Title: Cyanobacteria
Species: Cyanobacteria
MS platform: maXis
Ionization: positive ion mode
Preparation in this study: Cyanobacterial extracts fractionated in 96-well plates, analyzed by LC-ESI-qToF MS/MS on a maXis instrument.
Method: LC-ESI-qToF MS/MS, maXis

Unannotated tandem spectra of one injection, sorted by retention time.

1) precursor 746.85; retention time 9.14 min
176.93	55
226.95	140
430.91	54
693.34	64
694.35	49
709.38	999
710.39	233
711.38	118
744.83	78
746.84	174

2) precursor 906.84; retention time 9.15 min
92.30	108
158.97	215
226.95	999
294.94	148
362.93	301
430.91	210
498.91	182
634.88	141
702.87	189
770.85	258

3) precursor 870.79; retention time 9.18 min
158.96	198
226.95	999
294.94	155
362.93	321
430.92	175
528.79	117
566.88	214
690.83	97
702.86	120
867.56	97

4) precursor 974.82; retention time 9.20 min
158.96	361
226.95	999
362.93	337
430.91	229
494.57	257
566.89	202
634.88	141
702.87	289
838.84	248
906.83	159

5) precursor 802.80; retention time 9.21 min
158.96	205
177.16	77
226.95	999
294.95	93
362.93	110
430.92	355
476.30	74
498.90	270
530.83	74
636.89	107

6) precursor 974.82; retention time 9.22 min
226.95	999
294.93	166
362.93	409
430.91	291
438.50	166
494.56	160
566.89	152
634.87	162
702.86	301
838.84	336

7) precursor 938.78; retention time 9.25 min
226.95	999
362.93	281
430.91	269
431.92	94
502.51	165
566.89	210
634.87	297
702.86	160
770.86	176
851.84	91

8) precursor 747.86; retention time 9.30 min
226.95	175
381.30	50
430.91	55
566.90	59
664.40	50
693.35	76
709.38	999
710.38	372
711.38	268
747.85	74

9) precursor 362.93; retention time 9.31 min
54.87	35
59.93	52
112.83	40
156.99	41
158.96	633
226.95	999
227.96	60
360.23	36
361.14	54
363.24	121

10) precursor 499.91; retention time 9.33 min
158.97	104
162.94	61
226.95	999
227.95	60
228.95	74
228.98	72
294.94	59
362.93	186
363.93	60
496.56	64

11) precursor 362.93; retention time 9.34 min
90.98	75
122.39	67
158.96	761
159.97	66
226.95	999
294.95	63
360.33	105
361.15	113
362.95	63
363.24	147

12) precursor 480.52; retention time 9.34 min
184.90	53
228.24	74
242.95	55
256.26	121
256.30	94
257.27	94
480.43	68
480.52	999
480.54	571
480.60	84

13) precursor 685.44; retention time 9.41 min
158.97	45
215.17	33
226.95	52
284.86	33
285.99	31
502.87	26
619.52	47
685.23	34
685.43	999
685.67	32

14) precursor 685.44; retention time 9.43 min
218.92	7
226.95	31
362.93	13
430.91	6
566.90	7
665.46	10
681.33	7
685.24	10
685.44	999
685.60	10

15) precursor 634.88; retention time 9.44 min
52.75	119
158.96	675
226.95	999
227.95	145
294.94	218
362.93	949
363.92	134
430.91	708
431.91	128
498.90	117

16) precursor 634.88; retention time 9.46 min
158.97	290
226.95	999
227.95	82
294.94	104
362.93	711
363.93	94
430.91	761
498.90	175
566.89	100
632.43	81

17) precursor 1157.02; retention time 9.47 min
226.95	356
302.23	94
362.93	108
456.88	97
494.57	999
495.57	481
498.89	179
702.89	106
1048.90	89
1157.01	97

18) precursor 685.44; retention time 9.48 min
685.44	999

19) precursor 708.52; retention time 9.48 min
439.20	257
495.27	999
496.27	395
497.27	118
551.33	338
552.33	155
607.39	183
663.45	481
664.45	211
708.51	668

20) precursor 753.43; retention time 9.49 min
158.97	82
226.95	177
685.43	999
686.44	405
687.44	125
693.35	111
709.38	533
710.38	489
711.38	835
712.37	265

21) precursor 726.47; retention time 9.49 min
685.44	999
686.44	454
687.44	109
688.45	29

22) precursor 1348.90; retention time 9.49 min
226.95	85
294.95	41
498.91	44
566.91	33
634.88	49
685.43	999
686.44	426
687.44	176
1016.72	44
1348.88	108

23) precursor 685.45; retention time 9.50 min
685.44	999

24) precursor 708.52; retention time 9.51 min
439.20	303
495.26	999
496.27	292
551.33	326
552.34	184
607.39	163
663.45	474
664.45	210
665.45	131
708.51	552

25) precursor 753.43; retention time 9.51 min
226.95	175
685.44	999
686.44	395
687.44	178
693.34	100
709.38	478
710.38	605
711.38	601
712.38	338
753.42	121

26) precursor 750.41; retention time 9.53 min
226.95	152
362.93	77
685.43	806
686.44	274
693.35	72
709.38	999
710.38	335
711.38	679
712.38	227
747.85	83

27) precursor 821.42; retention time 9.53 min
130.94	143
161.11	182
163.12	162
226.95	592
227.96	123
362.93	125
430.91	162
685.43	999
686.44	667
687.46	139

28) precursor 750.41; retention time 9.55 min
226.95	277
685.43	895
686.44	264
693.34	116
709.38	999
710.38	589
711.38	781
712.39	390
746.87	139
750.41	120

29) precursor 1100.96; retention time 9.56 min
206.89	88
226.95	153
362.92	115
430.91	94
438.50	999
439.50	288
441.29	114
685.43	153
1032.74	92
1100.95	105

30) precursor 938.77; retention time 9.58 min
158.96	148
226.95	999
277.14	194
277.18	148
294.94	154
362.93	203
430.92	201
498.90	135
634.88	234
770.85	115

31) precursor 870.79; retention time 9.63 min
158.97	121
226.95	999
226.99	119
294.94	150
362.93	181
430.91	246
488.82	123
498.90	192
566.89	222
867.55	123

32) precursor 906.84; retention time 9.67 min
226.95	999
294.94	89
362.92	102
362.95	90
430.91	184
431.91	83
566.89	118
634.88	253
702.86	203
770.85	180

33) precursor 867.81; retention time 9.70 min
173.22	102
184.89	144
226.95	999
320.87	167
362.92	148
430.92	150
566.88	342
634.87	161
702.86	115
867.56	192

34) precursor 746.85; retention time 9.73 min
200.96	148
226.95	194
362.93	133
430.91	139
709.38	999
710.39	379
711.31	118
711.38	213
746.85	434
747.02	150

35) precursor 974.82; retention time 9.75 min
226.95	999
294.94	230
362.93	240
430.91	202
494.56	185
498.90	187
702.86	361
770.86	240
838.83	138
839.83	147

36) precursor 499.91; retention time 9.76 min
158.96	169
226.95	999
228.96	47
252.88	60
294.94	73
362.93	105
430.91	67
496.32	62
496.57	108
497.58	48

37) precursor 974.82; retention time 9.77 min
226.95	999
362.93	219
430.91	307
494.56	97
566.88	100
702.86	172
770.85	139
771.86	97
838.83	96
906.84	87

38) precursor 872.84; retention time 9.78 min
210.18	113
226.95	999
362.93	378
430.91	358
498.90	141
634.86	117
702.86	230
770.87	179
772.83	119
849.82	128

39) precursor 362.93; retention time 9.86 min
90.98	37
158.96	589
184.89	36
226.86	43
226.95	999
250.88	39
260.22	34
337.58	45
363.18	46
363.21	45

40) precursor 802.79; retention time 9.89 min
158.96	323
216.92	104
226.95	999
345.16	115
362.93	150
430.91	198
498.90	307
499.90	122
566.88	125
731.79	113

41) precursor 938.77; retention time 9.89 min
158.96	124
226.95	999
227.96	117
266.48	99
294.94	163
362.92	282
404.87	95
430.91	197
498.91	113
634.88	248

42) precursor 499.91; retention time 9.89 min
158.96	133
198.23	43
226.95	999
253.87	38
294.94	134
362.93	141
430.92	48
496.57	177
497.58	113
500.26	46

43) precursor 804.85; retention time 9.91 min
146.12	369
158.97	162
226.95	999
312.33	102
362.93	267
430.91	320
445.00	110
498.90	201
566.88	110
634.87	162

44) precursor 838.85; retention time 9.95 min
158.97	185
226.95	999
227.96	125
362.92	245
430.91	402
498.90	134
566.89	370
634.87	202
702.86	363
703.88	83

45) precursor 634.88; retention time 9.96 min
158.97	478
226.95	999
227.96	82
294.94	190
362.93	732
363.93	123
430.91	455
432.92	84
498.90	172
566.89	117

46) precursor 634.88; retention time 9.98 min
158.96	476
226.95	999
294.94	111
362.93	962
430.92	686
431.92	114
498.90	261
566.89	113
631.45	76
633.16	80

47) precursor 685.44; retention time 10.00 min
158.96	28
226.95	127
430.90	34
478.28	24
682.61	29
683.61	28
683.91	28
685.09	28
685.44	999
685.69	28

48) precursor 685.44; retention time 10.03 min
158.97	50
226.95	126
362.93	73
416.07	48
430.91	46
464.91	42
602.83	37
660.91	37
685.43	999
685.57	53

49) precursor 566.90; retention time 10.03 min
49.02	61
158.96	592
226.95	999
294.94	203
308.19	63
313.22	68
362.93	612
430.92	311
510.56	71
566.62	109

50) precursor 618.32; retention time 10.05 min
315.05	443
317.06	370
333.07	756
335.07	238
521.22	999
522.23	296
523.22	424
577.29	906
578.29	324
579.28	552

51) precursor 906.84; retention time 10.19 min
158.96	232
226.95	999
294.94	158
362.93	373
430.91	212
498.90	159
566.88	134
634.87	355
702.86	158
770.85	248

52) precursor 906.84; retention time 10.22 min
226.95	999
227.95	157
362.93	195
430.91	297
498.90	361
566.89	171
634.88	235
702.87	238
770.85	312
838.83	138

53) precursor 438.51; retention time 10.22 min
199.21	65
226.95	128
299.32	68
301.17	51
321.85	73
416.06	73
436.37	65
438.50	999
438.74	61

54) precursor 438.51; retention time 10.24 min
96.92	45
197.23	47
260.47	44
301.19	48
373.16	43
399.20	38
435.21	40
436.37	52
438.30	59
438.50	999

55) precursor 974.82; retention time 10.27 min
93.38	128
226.95	999
294.94	355
362.93	677
430.91	253
498.90	125
634.87	202
702.86	448
770.85	317
838.84	180

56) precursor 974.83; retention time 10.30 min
158.97	151
226.95	999
362.93	387
430.91	367
441.30	222
498.91	142
566.88	167
702.86	287
770.85	162
838.84	154

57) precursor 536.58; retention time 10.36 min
256.26	70
270.32	48
283.29	46
284.29	168
286.30	44
331.19	54
340.36	74
534.55	90
536.58	999
536.68	46

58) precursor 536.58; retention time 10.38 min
97.10	59
158.96	45
226.95	48
282.31	44
284.30	92
492.56	58
496.32	51
533.33	47
534.56	62
536.57	999

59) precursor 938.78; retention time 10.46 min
226.95	999
362.92	281
378.89	87
430.92	386
465.25	99
477.29	93
498.91	230
566.90	131
634.88	125
702.86	103

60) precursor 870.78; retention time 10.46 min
226.95	999
362.93	154
430.92	210
498.90	205
566.89	253
592.26	126
667.78	111
702.86	118
868.56	136
868.76	120

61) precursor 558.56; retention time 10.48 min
117.69	47
226.95	123
269.91	67
284.90	51
354.88	48
387.04	47
459.32	57
556.34	48
556.60	48
558.56	999

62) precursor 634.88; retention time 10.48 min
158.96	275
226.95	999
227.95	72
294.94	93
311.29	70
362.93	516
430.91	537
432.92	74
499.90	68
566.88	141

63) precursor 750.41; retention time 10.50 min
158.96	33
226.95	70
693.35	75
709.38	999
710.38	426
710.47	35
711.38	451
712.38	107
713.38	57
746.84	42

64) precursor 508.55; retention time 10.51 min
79.72	61
256.27	85
296.29	63
304.98	61
355.39	58
410.42	82
464.51	124
506.57	83
508.54	999
508.57	579

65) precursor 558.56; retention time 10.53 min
216.92	90
226.96	192
227.95	48
243.94	50
252.95	45
284.33	50
352.90	75
420.89	56
556.85	49
558.55	999

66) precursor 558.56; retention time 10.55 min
158.96	115
176.98	46
206.72	50
226.95	113
255.34	49
409.15	47
510.55	61
513.38	64
555.85	48
558.56	999

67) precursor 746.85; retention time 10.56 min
226.95	18
637.29	12
653.33	17
693.35	69
694.35	29
709.25	12
709.38	999
710.38	311
711.38	177
746.85	33

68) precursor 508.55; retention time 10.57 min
226.95	148
228.55	59
284.30	107
306.90	53
430.93	56
505.31	53
506.53	64
506.57	85
508.54	999
508.62	76

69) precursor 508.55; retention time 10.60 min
57.69	51
242.31	77
255.30	50
256.27	79
284.30	112
340.37	50
490.86	52
505.34	52
506.55	62
508.55	999

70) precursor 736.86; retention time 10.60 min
158.96	245
226.95	999
301.22	98
362.93	266
395.11	109
430.91	537
431.92	119
498.90	198
499.90	94
566.89	173

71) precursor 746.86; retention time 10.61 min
226.95	13
521.21	11
653.31	20
693.35	48
694.35	14
709.38	999
710.38	280
711.38	151
746.85	14

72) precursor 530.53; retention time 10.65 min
226.95	317
230.94	68
280.26	77
294.94	69
326.98	68
362.92	136
430.91	101
488.83	62
530.36	74
530.52	999

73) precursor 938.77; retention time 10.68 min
158.96	203
226.95	999
233.14	100
294.94	107
362.93	163
430.91	392
498.89	141
634.89	145
702.87	105
770.86	130

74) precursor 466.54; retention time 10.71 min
158.97	24
214.25	25
226.95	118
241.27	19
242.28	28
243.29	19
362.92	30
430.91	29
431.93	19
466.54	999

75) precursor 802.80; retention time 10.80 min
158.97	173
226.95	999
291.16	133
294.94	164
362.93	295
430.92	493
494.57	128
498.90	313
566.89	250
588.56	122

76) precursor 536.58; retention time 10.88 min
180.95	60
256.26	71
265.96	58
284.29	224
285.29	82
495.55	57
533.32	104
533.37	73
534.58	59
536.58	999

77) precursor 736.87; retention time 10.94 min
158.96	157
226.95	999
294.94	138
294.97	124
362.93	446
430.92	352
566.88	146
634.88	181
702.87	126
736.49	149

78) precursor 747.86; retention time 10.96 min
226.95	51
231.10	41
362.93	52
381.29	39
693.35	76
709.38	999
710.38	561
711.38	419
712.38	44
744.83	41

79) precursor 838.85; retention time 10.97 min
158.96	204
226.95	999
294.94	112
362.93	269
430.91	394
498.90	207
566.89	675
634.88	233
702.86	470
770.85	165

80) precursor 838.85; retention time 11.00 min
158.96	177
226.95	999
294.94	80
362.93	282
430.91	364
498.90	98
566.89	280
634.87	203
702.86	278
770.85	110

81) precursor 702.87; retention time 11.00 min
158.96	549
226.95	999
227.95	73
228.96	103
362.93	544
401.23	118
430.91	947
431.92	119
498.90	321
566.89	208

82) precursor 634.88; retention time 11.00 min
158.96	307
179.07	99
189.42	86
226.95	999
227.95	119
362.93	981
363.93	92
430.91	778
498.90	257
634.90	87

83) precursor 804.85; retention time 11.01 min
146.12	140
158.96	241
226.95	999
227.96	170
362.93	241
430.91	331
431.91	185
498.89	301
502.87	136
697.82	168

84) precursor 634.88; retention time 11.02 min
158.96	317
226.95	999
227.96	48
294.94	145
362.93	733
363.93	92
430.91	610
431.91	120
498.90	169
566.89	98

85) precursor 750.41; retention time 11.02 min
226.95	146
693.35	123
694.36	74
709.38	999
710.38	474
711.38	492
712.38	258
746.85	74
747.84	69
750.41	86

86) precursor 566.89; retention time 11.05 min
158.96	367
226.95	999
294.94	267
362.93	693
363.93	74
430.91	561
431.91	77
498.90	98
511.57	74
566.63	79

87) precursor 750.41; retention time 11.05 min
226.95	89
619.52	49
693.35	133
709.38	999
709.49	46
710.38	577
711.38	404
712.38	215
746.85	97
750.46	44

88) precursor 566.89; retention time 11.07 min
90.98	69
158.96	449
226.95	999
294.94	354
362.93	884
363.93	80
364.93	76
430.91	434
499.91	73
533.84	75

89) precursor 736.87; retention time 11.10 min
158.96	163
226.95	999
227.95	134
362.93	250
430.92	256
498.90	310
566.89	270
634.88	171
702.87	122
736.50	138

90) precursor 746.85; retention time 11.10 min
226.95	128
227.96	52
693.35	61
706.89	48
709.38	999
710.38	268
711.38	109
744.71	52
744.84	47
746.85	109

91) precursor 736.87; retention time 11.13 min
158.97	138
226.95	999
268.96	155
312.11	93
362.92	278
430.91	256
502.89	125
566.90	153
702.86	95
736.48	103

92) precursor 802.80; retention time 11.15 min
146.13	127
158.97	158
226.95	999
242.93	114
322.88	110
362.93	291
430.92	227
432.92	117
498.90	416
566.89	121

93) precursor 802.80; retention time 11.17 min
158.96	136
226.95	999
362.93	272
430.91	275
498.90	238
566.89	161
634.87	136
651.89	98
702.86	105
770.83	88

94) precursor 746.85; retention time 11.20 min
226.95	218
268.11	70
362.93	65
405.85	68
472.90	113
709.38	999
710.38	261
711.38	226
711.46	77
746.84	322

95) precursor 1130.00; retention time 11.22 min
226.95	147
362.93	84
378.90	51
447.90	58
463.89	51
466.53	999
467.53	606
468.55	82
685.41	57
1129.99	94

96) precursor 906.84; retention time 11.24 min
226.95	999
362.92	196
430.91	204
519.24	206
520.25	268
521.25	190
702.86	330
770.85	244
903.56	503
904.57	350

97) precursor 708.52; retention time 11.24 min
439.20	264
495.27	999
496.27	344
551.33	397
552.33	234
607.39	141
608.38	132
663.45	846
664.45	234
708.51	554

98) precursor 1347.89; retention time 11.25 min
226.95	49
430.92	37
498.90	28
566.88	34
685.43	999
686.44	524
687.45	138
688.45	32
726.45	33
1347.88	121

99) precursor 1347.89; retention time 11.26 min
430.92	30
663.48	21
664.46	23
685.44	999
686.44	527
687.44	100
688.44	25
727.47	20
1178.78	30
1347.88	110

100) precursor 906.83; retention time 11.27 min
158.96	324
226.95	751
362.93	485
430.91	437
498.90	293
606.28	275
607.29	273
770.85	510
903.56	999
904.56	736

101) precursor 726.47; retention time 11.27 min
685.44	999
686.44	385
687.44	110
688.44	11

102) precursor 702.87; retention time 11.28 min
158.96	374
226.95	999
294.94	83
362.93	386
430.91	826
498.90	282
551.31	86
566.89	150
567.89	83
634.87	83

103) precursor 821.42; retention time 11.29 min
159.14	124
161.11	278
218.92	105
226.95	371
430.90	139
439.09	103
663.47	110
685.44	999
686.44	491
687.44	207

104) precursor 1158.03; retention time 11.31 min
226.95	420
430.92	79
494.26	79
494.57	999
495.57	264
496.57	172
498.90	235
685.44	288
686.43	81
1158.02	119

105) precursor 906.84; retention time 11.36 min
158.96	248
226.95	999
362.93	245
430.91	242
519.23	141
634.88	311
702.86	305
770.86	204
903.56	322
904.57	334

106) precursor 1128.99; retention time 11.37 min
158.96	111
226.96	147
243.94	52
362.93	67
430.91	85
466.54	999
467.54	358
468.54	53
566.93	53
1129.00	68

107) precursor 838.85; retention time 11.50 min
158.96	213
226.95	999
227.96	138
362.93	270
430.91	618
498.90	239
566.89	519
634.87	312
702.86	494
770.84	185

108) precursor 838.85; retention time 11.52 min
158.96	77
226.95	999
227.95	72
362.93	369
430.91	263
498.90	98
566.89	330
634.88	185
702.87	383
770.86	112

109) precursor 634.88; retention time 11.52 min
158.96	698
226.95	999
227.96	139
294.94	120
362.93	834
363.93	130
430.91	743
432.92	120
498.91	189
566.88	282

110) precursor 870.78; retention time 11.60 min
158.96	175
226.95	999
362.93	494
430.91	306
431.92	118
456.87	100
498.90	199
498.95	88
566.90	108
702.86	108

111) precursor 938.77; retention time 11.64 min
158.96	151
226.95	999
294.94	151
362.93	243
430.91	124
431.92	294
498.90	139
566.89	206
634.87	131
702.86	149

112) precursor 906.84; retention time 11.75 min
226.95	999
362.93	360
498.90	341
575.26	417
634.88	344
661.31	420
662.31	270
702.86	261
903.56	519
904.57	578

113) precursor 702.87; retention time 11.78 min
158.96	328
226.95	963
227.96	69
294.94	116
362.93	347
430.91	999
498.90	301
566.89	257
634.86	125
702.88	83

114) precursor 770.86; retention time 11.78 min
158.96	434
226.95	999
294.94	101
362.93	387
430.91	448
431.91	86
498.90	478
566.89	229
567.88	78
634.88	251

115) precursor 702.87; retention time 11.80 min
119.94	44
158.96	387
226.95	999
294.94	60
298.99	45
362.93	303
430.91	666
498.90	202
566.89	127
634.87	73

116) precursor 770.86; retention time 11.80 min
158.97	126
226.95	999
294.94	89
362.92	151
430.91	329
498.90	275
499.90	59
566.89	114
634.88	103
702.86	69

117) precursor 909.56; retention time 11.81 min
226.95	999
227.95	160
294.94	151
362.93	319
430.91	267
498.90	217
566.89	223
634.88	313
702.86	219
770.85	188

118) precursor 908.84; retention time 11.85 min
226.95	999
362.92	430
430.91	212
566.89	174
576.27	181
634.88	263
661.29	189
663.31	176
702.87	269
770.85	164
